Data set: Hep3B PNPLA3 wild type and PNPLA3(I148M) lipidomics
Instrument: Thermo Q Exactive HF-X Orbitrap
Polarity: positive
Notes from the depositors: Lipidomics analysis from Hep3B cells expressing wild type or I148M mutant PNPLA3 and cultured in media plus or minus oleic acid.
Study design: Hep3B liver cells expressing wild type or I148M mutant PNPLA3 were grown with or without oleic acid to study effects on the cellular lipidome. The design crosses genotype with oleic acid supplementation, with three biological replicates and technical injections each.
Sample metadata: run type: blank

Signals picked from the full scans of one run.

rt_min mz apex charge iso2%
21.84 275.2005 1.2e5 - -
21.84 267.1952 1.1e5 - -
21.84 321.2048 1.0e5 - -
21.84 801.7258 9.5e4 - -
21.84 202.1074 9.2e4 - -
21.86 274.1881 1.3e5 - -
21.86 736.5412 1.2e5 - -
21.86 447.3458 1.2e5 - -
21.86 694.6897 1.1e5 - -
21.86 482.4462 1.1e5 - -
21.88 820.5990 1.9e5 - -
21.88 225.1849 1.4e5 - -
21.88 287.2004 1.0e5 - -
21.89 393.2973 1.8e5 - -
21.89 319.2843 1.1e5 - -
21.91 605.6040 1.9e5 - -
21.91 966.0414 1.3e5 - -
21.91 288.2532 1.2e5 - -
21.91 305.2685 1.2e5 - -
21.91 835.6174 1.2e5 - -
21.92 646.6329 1.8e5 - -
21.92 648.6486 1.5e5 - -
21.92 878.6413 1.4e5 - -
21.92 452.3581 1.3e5 - -
21.92 496.3852 1.2e5 - -
21.92 327.2522 1.1e5 - -
21.92 229.1048 9.7e4 - -
21.94 258.2064 1.3e5 - -
21.94 211.1693 1.2e5 - -
21.94 489.0115 1.1e5 - -
21.94 253.2161 1.1e5 - -
21.94 237.1850 1.1e5 - -
21.94 311.2945 1.1e5 - -
21.95 401.3245 1.4e5 - -
21.95 563.5341 1.4e5 - -
21.95 216.1959 1.4e5 - -
21.95 707.6352 1.1e5 - -
21.97 717.6685 1.1e5 - -
21.97 408.3324 1.1e5 - -
21.97 341.1087 1.1e5 - -
21.97 729.7589 9.2e4 - -
21.98 999.8731 1.3e5 - -
21.98 257.2670 1.2e5 - -
21.99 293.2101 1.5e5 - -
21.99 567.5738 1.2e5 - -
22.01 423.4196 1.5e5 - -
22.01 635.5783 1.4e5 - -
22.01 243.2068 1.3e5 - -
22.01 265.2527 1.2e5 - -
22.01 721.6537 1.1e5 - -
22.03 425.3645 1.7e5 - -
22.03 221.1536 1.6e5 - -
22.03 308.2795 1.5e5 - -
22.03 353.2300 1.4e5 - -
22.03 609.5637 1.4e5 - -
22.03 233.1536 1.4e5 - -
22.03 961.8935 1.4e5 - -
22.03 449.4347 1.1e5 - -
22.03 291.2529 1.1e5 - -
22.03 497.4403 1.0e5 - -
22.04 880.9420 1.6e5 - -
22.04 955.9503 1.4e5 - -
22.04 960.8931 1.3e5 - -
22.04 563.5757 1.2e5 - -
22.04 587.5503 1.1e5 - -
22.04 267.2318 1.0e5 - -
22.04 549.0698 9.9e4 - -
22.06 316.2845 1.8e5 - -
22.06 642.6016 1.3e5 - -
22.06 966.8667 1.2e5 - -
22.06 1021.0999 1.2e5 - -
22.06 731.6884 1.2e5 - -
22.07 708.4946 1.9e5 - -
22.07 938.0087 1.7e5 - -
22.07 428.3849 1.5e5 - -
22.07 266.1386 1.4e5 - -
22.07 241.1798 1.3e5 - -
22.07 637.5960 1.2e5 - -
22.07 227.1642 1.1e5 - -
22.07 327.2522 1.0e5 - -
22.09 218.1387 1.7e5 - -
22.09 239.1277 1.5e5 - -
22.09 679.6046 1.5e5 - -
22.09 834.7302 1.4e5 - -
22.09 719.6172 1.3e5 - -
22.10 322.2951 1.9e5 - -
22.10 596.5121 1.5e5 - -
22.10 761.5823 1.4e5 - -
22.10 255.1954 1.3e5 - -
22.10 558.4211 1.3e5 - -
22.10 709.6126 1.1e5 - -
22.10 237.1849 1.1e5 - -
22.10 581.4943 1.1e5 - -
22.12 745.6961 1.9e5 - -
22.12 255.2318 1.6e5 - -
22.12 266.1731 1.4e5 - -
22.12 223.1693 1.2e5 - -
22.13 246.1701 1.5e5 - -
22.13 707.6356 1.2e5 - -
22.13 948.9663 1.2e5 - -
22.13 313.2367 1.2e5 - -
22.13 213.1849 1.2e5 - -
22.13 270.2791 1.2e5 - -
22.13 212.1646 1.2e5 - -
22.13 313.3309 9.6e4 - -
22.13 243.0197 9.5e4 - -
22.15 715.5985 1.7e5 - -
22.15 261.0658 1.5e5 - -
22.15 369.3111 1.5e5 - -
22.15 286.2459 1.1e5 - -
22.15 202.1074 8.3e4 - -
22.16 302.1961 1.7e5 - -
22.16 1012.0140 1.4e5 - -
22.16 288.2534 1.3e5 - -
22.16 694.6907 1.3e5 - -
22.16 226.1591 1.0e5 - -
22.18 285.1695 1.9e5 - -
22.18 469.3931 1.5e5 - -
22.18 663.6095 1.1e5 - -
22.19 243.2068 1.5e5 - -
22.21 594.5729 1.4e5 - -
22.21 761.6486 1.1e5 - -
22.21 1285.1639 1.0e5 - -
22.21 252.1808 1.0e5 - -
22.22 745.6953 1.7e5 - -
22.22 624.5432 1.1e5 - -
22.22 558.4217 1.1e5 - -
22.22 520.3326 1.0e5 - -
22.22 248.1241 9.4e4 - -
22.24 287.1255 1.4e5 - -
22.24 274.1882 1.3e5 - -
22.24 377.3264 1.1e5 - -
22.24 422.2896 1.0e5 - -
22.24 964.9599 9.3e4 - -
22.25 294.2427 1.7e5 - -
22.25 435.4561 1.7e5 - -
22.25 372.3211 1.6e5 - -
22.25 518.2596 1.5e5 - -
22.25 983.9715 1.5e5 - -
22.25 671.6081 1.2e5 - -
22.25 293.1744 1.1e5 - -
22.25 322.2719 1.1e5 - -
22.27 922.8779 1.3e5 - -
22.27 336.3260 1.2e5 - -
22.27 593.4939 1.2e5 - -
22.27 309.2046 1.0e5 - -
22.27 408.3322 9.6e4 - -
22.28 577.5130 1.7e5 - -
22.28 693.6870 1.6e5 - -
22.28 352.3205 1.4e5 - -
22.28 409.1984 1.2e5 - -
22.28 271.1902 1.1e5 - -
22.28 261.1320 1.1e5 - -
22.28 326.2537 9.9e4 - -
22.30 271.2267 1.3e5 - -
22.30 305.2688 1.1e5 - -
22.30 330.1698 1.1e5 - -
22.30 213.1484 1.0e5 - -
22.30 354.3362 9.4e4 - -
22.31 209.0809 1.7e5 - -
22.31 258.2064 1.1e5 - -
22.31 1007.9439 1.0e5 - -
22.31 616.4896 1.0e5 - -
22.33 479.4825 1.9e5 - -
22.33 682.4867 1.5e5 - -
22.33 642.6018 1.2e5 - -
22.33 272.2221 1.2e5 - -
22.33 218.1387 1.2e5 - -
22.33 310.3105 1.2e5 - -
22.33 257.2667 1.1e5 - -
22.33 815.7782 1.0e5 - -
22.34 307.2248 1.8e5 - -
22.34 266.1728 1.4e5 - -
22.34 476.3060 1.4e5 - -
22.34 432.2380 1.3e5 - -
22.34 630.6209 1.1e5 - -
22.34 281.1733 1.0e5 - -
22.34 303.2318 1.0e5 - -
22.34 485.2897 8.9e4 - -
22.36 565.4621 1.6e5 - -
22.36 234.2064 1.3e5 - -
22.36 563.5342 1.1e5 - -
22.37 775.6737 1.3e5 - -
22.39 428.3849 1.9e5 - -
22.39 1002.9075 1.7e5 - -
22.39 518.3690 1.5e5 - -
22.39 335.2207 1.4e5 - -
22.39 280.1753 1.1e5 - -
22.39 417.4455 9.6e4 - -
22.40 558.4214 1.3e5 - -
22.40 415.1277 1.0e5 - -
22.40 287.2003 9.8e4 - -
22.40 966.9199 8.5e4 - -
22.42 425.3641 1.7e5 - -
22.42 233.1536 1.5e5 - -
22.42 820.7132 1.4e5 - -
22.42 983.8136 1.2e5 - -
22.42 663.6099 1.1e5 - -
22.42 567.5731 1.1e5 - -
22.43 1043.9474 1.4e5 - -
22.43 266.1384 1.3e5 - -
22.43 498.9007 1.3e5 - -
22.43 216.9228 1.2e5 - -
22.43 289.1798 1.1e5 - -
22.43 705.6930 1.1e5 - -
22.43 287.0805 1.1e5 - -
22.45 507.5139 1.7e5 - -
22.45 966.0406 1.6e5 - -
22.45 313.2368 1.2e5 - -
22.45 212.1363 1.0e5 - -
22.46 537.4312 1.3e5 - -
22.46 237.1850 1.1e5 - -
22.48 249.1548 1.9e5 - -
22.48 248.1240 1.5e5 - -
22.48 469.3928 1.4e5 - -
22.48 999.8730 1.3e5 - -
22.48 235.1007 1.1e5 - -
22.48 281.2109 1.0e5 - -
22.49 355.2827 1.4e5 - -
22.49 239.2004 1.0e5 - -
22.51 909.9775 1.7e5 - -
22.51 401.3528 1.5e5 - -
22.51 1021.0257 1.5e5 - -
22.51 266.1730 1.4e5 - -
22.51 270.2426 1.4e5 - -
22.51 852.8005 1.3e5 - -
22.51 605.3880 1.0e5 - -
22.52 635.5780 1.7e5 - -
22.52 1041.9280 1.7e5 - -
22.52 535.5453 1.5e5 - -
22.52 1021.0996 1.5e5 - -
22.52 216.1959 1.3e5 - -
22.52 251.2005 1.2e5 - -
22.52 596.5119 1.2e5 - -
22.52 220.9345 1.0e5 - -
22.54 207.1591 1.6e5 - -
22.54 386.1961 1.5e5 - -
22.54 505.0438 1.4e5 - -
22.54 330.1699 1.3e5 - -
22.54 476.3062 1.2e5 - -
22.54 652.5759 1.1e5 - -
22.54 291.2722 1.1e5 - -
22.54 913.9331 1.1e5 - -
22.55 1007.8642 1.1e5 - -
22.57 255.1952 1.4e5 - -
22.57 447.3457 1.2e5 - -
22.57 319.2842 1.1e5 - -
22.57 463.4871 1.1e5 - -
22.57 260.1857 1.0e5 - -
22.58 374.3018 1.8e5 - -
22.58 209.0807 1.8e5 - -
22.58 321.2405 1.4e5 - -
22.58 605.6043 1.4e5 - -
22.58 389.2508 1.4e5 - -
22.58 308.2795 1.3e5 - -
22.58 223.1693 1.2e5 - -
22.58 983.8144 1.2e5 - -
22.58 312.2533 1.1e5 - -
22.58 258.2063 1.0e5 - -
22.58 798.6909 9.9e4 - -
22.60 425.3643 1.5e5 - -
22.60 624.5436 1.5e5 - -
22.60 987.8886 1.5e5 - -
22.60 715.5980 1.4e5 - -
22.60 353.2299 1.4e5 - -
22.60 593.4932 1.3e5 - -
22.60 407.4246 1.3e5 - -
22.60 213.1850 1.2e5 - -
22.60 341.2669 1.2e5 - -
22.60 1040.0410 1.1e5 - -
22.60 920.9365 1.1e5 - -
22.60 572.4646 1.0e5 - -
22.61 293.2102 1.4e5 - -
22.61 265.2161 1.2e5 - -
22.61 948.9668 1.1e5 - -
22.61 736.5410 1.0e5 - -
22.61 1012.0116 1.0e5 - -
22.61 356.9093 9.7e4 - -
22.63 704.6583 1.7e5 - -
22.63 272.2583 1.5e5 - -
22.63 759.5220 1.5e5 - -
22.63 781.6938 1.3e5 - -
22.63 289.1799 1.3e5 - -
22.63 591.5653 1.3e5 - -
22.63 483.2719 1.2e5 - -
22.63 287.1255 1.1e5 - -
22.63 338.2172 1.1e5 - -
22.63 218.1386 1.1e5 - -
22.64 336.3259 1.7e5 - -
22.64 432.2383 1.3e5 - -
22.64 409.1983 1.2e5 - -
22.64 233.1535 1.2e5 - -
22.64 305.2685 1.2e5 - -
22.66 982.8622 1.9e5 - -
22.66 552.4861 1.8e5 - -
22.66 594.5723 1.7e5 - -
22.66 748.6664 1.5e5 - -
22.66 395.3555 1.4e5 - -
22.66 261.1097 1.3e5 - -
22.66 642.6013 1.2e5 - -
22.66 537.4308 1.1e5 - -
22.66 257.2668 1.1e5 - -
22.67 710.6911 1.6e5 - -
22.67 563.5344 1.4e5 - -
22.67 216.1594 1.4e5 - -
22.67 709.6128 1.2e5 - -
22.67 261.0657 1.2e5 - -
22.67 616.4899 1.1e5 - -
22.67 244.1543 1.1e5 - -
22.69 268.1754 1.2e5 - -
22.70 257.1361 1.4e5 - -
22.70 253.2161 1.2e5 - -
22.70 275.1174 1.2e5 - -
22.70 663.6103 1.2e5 - -
22.70 224.1492 1.2e5 - -
22.70 757.6932 1.2e5 - -
22.70 725.5165 1.2e5 - -
22.70 421.3506 1.1e5 - -
22.70 464.3846 9.7e4 - -
22.72 701.5614 1.6e5 - -
22.72 1268.1406 1.5e5 - -
22.72 1043.9468 1.4e5 - -
22.72 464.3573 1.3e5 - -
22.72 835.6174 1.2e5 - -
22.72 281.1729 1.1e5 - -
22.72 227.1641 1.1e5 - -
22.72 567.5736 1.1e5 - -
22.72 801.7264 1.0e5 - -
22.73 442.3007 1.8e5 - -
22.73 272.2221 1.1e5 - -
22.73 999.8722 1.1e5 - -
22.75 335.2208 1.6e5 - -
22.75 993.0687 1.4e5 1 -
22.75 878.6405 1.3e5 - -
22.75 1007.8632 1.3e5 - -
22.75 535.5449 1.2e5 - -
22.75 213.1483 1.2e5 - -
22.75 734.6380 1.1e5 - -
22.75 630.6214 9.9e4 - -
22.76 577.5123 1.7e5 - -
22.76 577.5728 1.6e5 - -
22.76 304.1754 1.1e5 - -
22.78 355.2825 1.5e5 - -
22.78 881.9450 1.0e5 - -
22.78 327.2520 9.7e4 - -
22.79 593.4938 1.4e5 - -
22.79 552.2440 1.3e5 - -
22.79 255.1953 1.1e5 - -
22.79 540.4110 1.0e5 - -
22.81 804.7175 1.9e5 - -
22.81 308.2431 1.5e5 - -
22.81 518.2595 1.4e5 - -
22.81 783.6715 1.3e5 - -
22.81 491.5188 1.1e5 - -
22.81 680.5764 9.2e4 - -
22.82 1041.9282 1.6e5 - -
22.82 322.2719 1.5e5 - -
22.82 235.1007 1.5e5 - -
22.82 251.2004 1.4e5 - -
22.84 281.2475 1.7e5 - -
22.84 596.5122 1.7e5 - -
22.84 476.3061 1.4e5 - -
22.84 300.2896 1.2e5 - -
22.85 775.6730 1.7e5 - -
22.85 305.2686 1.2e5 - -
22.85 266.1384 1.2e5 - -
22.85 761.5818 1.2e5 - -
22.85 715.5986 9.9e4 - -
22.85 294.1483 8.7e4 - -
22.87 352.3206 1.3e5 - -
22.87 537.4314 1.3e5 - -
22.87 333.1657 1.2e5 - -
22.87 248.1240 1.1e5 - -
22.87 299.2582 1.0e5 - -
22.88 745.6970 1.8e5 - -
22.88 256.1754 1.6e5 - -
22.88 432.2802 1.5e5 - -
22.88 270.2427 1.4e5 - -
22.88 319.2842 1.1e5 - -
22.88 685.4354 1.0e5 - -
22.90 261.1097 1.4e5 - -
22.90 940.8516 1.4e5 - -
22.90 759.5213 1.3e5 - -
22.90 271.2267 1.2e5 - -
22.90 287.0807 1.1e5 - -
22.90 733.7241 1.1e5 - -
22.91 209.0809 1.7e5 - -
22.91 909.9775 1.4e5 - -
22.91 452.3581 1.4e5 - -
22.91 380.9756 1.3e5 - -
22.91 554.1757 1.0e5 - -
22.91 483.4596 8.7e4 - -
22.93 469.3928 1.2e5 - -
22.93 271.1691 1.1e5 - -
22.93 432.2383 1.1e5 - -
22.94 399.3466 1.1e5 - -
22.94 648.6488 1.1e5 - -
22.94 251.1639 1.1e5 - -
22.94 966.8680 1.1e5 - -
22.94 287.1254 1.1e5 - -
